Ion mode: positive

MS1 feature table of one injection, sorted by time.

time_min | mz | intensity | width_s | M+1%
16.64 | 504.439 | 1.6e1 | 4 | -
16.65 | 535.498 | 2.8e1 | 5 | -
16.66 | 593.578 | 2.8e1 | 4 | -
16.66 | 533.479 | 2.4e1 | 4 | -
16.66 | 505.453 | 1.7e1 | 5 | -
16.66 | 597.626 | 1.4e1 | 5 | -
16.67 | 445.324 | 3.1e1 | 4 | -
16.67 | 540.551 | 3.0e1 | 3 | -
16.67 | 521.463 | 2.0e1 | 5 | -
16.67 | 626.658 | 1.8e1 | 6 | -
16.67 | 147.931 | 9.1e0 | 8 | -
16.68 | 436.345 | 4.9e1 | 3 | -
16.68 | 261.141 | 4.3e1 | 3 | -
16.68 | 602.560 | 3.5e1 | 4 | -
16.68 | 593.585 | 3.0e1 | 9 | -
16.68 | 523.494 | 2.2e1 | 10 | -
16.68 | 704.697 | 1.7e1 | 10 | -
16.68 | 566.566 | 5.1e1 | 4 | -
16.68 | 632.608 | 4.9e1 | 18 | -
16.68 | 558.488 | 2.5e1 | 4 | -
16.68 | 484.475 | 2.1e1 | 4 | -
16.68 | 331.206 | 1.6e1 | 3 | -
16.69 | 567.556 | 3.2e1 | 4 | -
16.69 | 508.473 | 3.1e1 | 9 | -
16.69 | 512.511 | 3.1e1 | 6 | -
16.69 | 603.555 | 2.9e1 | 10 | -
16.69 | 520.479 | 2.2e1 | 7 | -
16.69 | 539.520 | 2.2e1 | 3 | -
16.69 | 528.414 | 1.9e1 | 11 | -
16.69 | 542.465 | 1.4e1 | 5 | -
16.69 | 732.729 | 1.3e1 | 3 | -
16.70 | 554.558 | 4.9e1 | 17 | -
16.70 | 579.554 | 3.5e1 | 6 | -
16.70 | 784.598 | 3.2e1 | 5 | -
16.71 | 590.556 | 5.3e1 | 10 | -
16.71 | 548.510 | 3.4e1 | 5 | -
16.71 | 674.648 | 3.4e1 | 16 | -
16.71 | 551.542 | 2.6e1 | 5 | -
16.71 | 273.168 | 2.4e1 | 5 | -
16.71 | 575.408 | 1.7e1 | 6 | -
16.71 | 105.954 | 1.2e1 | 6 | -
16.71 | 366.323 | 1.0e1 | 6 | -
16.72 | 510.499 | 3.0e1 | 7 | -
16.72 | 619.589 | 2.8e1 | 10 | -
16.72 | 680.687 | 2.8e1 | 6 | -
16.72 | 102.129 | 2.7e1 | 12 | -
16.72 | 184.983 | 1.5e1 | 5 | -
16.73 | 676.662 | 3.6e1 | 15 | -
16.73 | 635.620 | 2.4e1 | 6 | -
16.73 | 650.660 | 4.7e1 | 8 | -
16.73 | 652.657 | 3.2e1 | 5 | -
16.73 | 399.307 | 3.0e1 | 6 | -
16.73 | 103.958 | 2.6e1 | 13 | -
16.73 | 665.673 | 1.9e1 | 7 | -
16.73 | 500.516 | 1.3e1 | 7 | -
16.74 | 415.288 | 4.9e1 | 5 | -
16.74 | 582.585 | 4.3e1 | 3 | -
16.74 | 612.543 | 2.3e1 | 4 | -
16.74 | 705.509 | 1.8e1 | 6 | -
16.74 | 664.470 | 1.3e1 | 5 | -
16.75 | 538.528 | 5.5e1 | 16 | -
16.75 | 638.652 | 3.8e1 | 5 | -
16.75 | 406.331 | 3.0e1 | 6 | -
16.75 | 642.589 | 2.8e1 | 4 | -
16.75 | 625.646 | 2.4e1 | 3 | -
16.75 | 686.648 | 2.4e1 | 6 | -
16.75 | 577.541 | 2.3e1 | 6 | -
16.75 | 507.464 | 1.8e1 | 7 | -
16.75 | 716.692 | 1.4e1 | 8 | -
16.76 | 596.599 | 5.6e1 | 7 | -
16.76 | 602.551 | 4.1e1 | 6 | -
16.76 | 537.514 | 2.7e1 | 4 | -
16.76 | 429.322 | 1.9e1 | 4 | -
16.76 | 139.982 | 1.5e1 | 5 | -
16.77 | 602.563 | 3.7e1 | 8 | -
16.77 | 443.331 | 3.3e1 | 6 | -
16.77 | 670.613 | 2.8e1 | 7 | -
16.77 | 621.428 | 1.1e1 | 5 | -
16.78 | 622.623 | 5.6e1 | 8 | -
16.78 | 630.587 | 4.5e1 | 8 | -
16.78 | 529.435 | 1.7e1 | 4 | -
16.78 | 571.496 | 1.5e1 | 4 | -
16.78 | 402.275 | 1.1e1 | 3 | -
16.78 | 719.721 | 9.1e0 | 4 | -
16.79 | 535.494 | 3.1e1 | 7 | -
16.79 | 445.308 | 2.7e1 | 11 | -
16.79 | 575.528 | 1.7e1 | 5 | -
16.79 | 624.643 | 3.7e1 | 4 | -
16.79 | 662.645 | 3.4e1 | 8 | -
16.79 | 672.648 | 3.3e1 | 7 | -
16.79 | 385.291 | 3.3e1 | 8 | -
16.79 | 663.457 | 2.6e1 | 9 | -
16.79 | 615.557 | 2.6e1 | 5 | -
16.79 | 514.532 | 1.6e1 | 8 | -
16.79 | 465.401 | 1.1e1 | 5 | -
16.79 | 693.700 | 8.6e0 | 4 | -
16.80 | 540.540 | 3.5e1 | 5 | -
16.80 | 631.597 | 2.0e1 | 4 | -
16.80 | 703.526 | 1.7e1 | 5 | -
16.80 | 279.154 | 1.2e1 | 5 | -
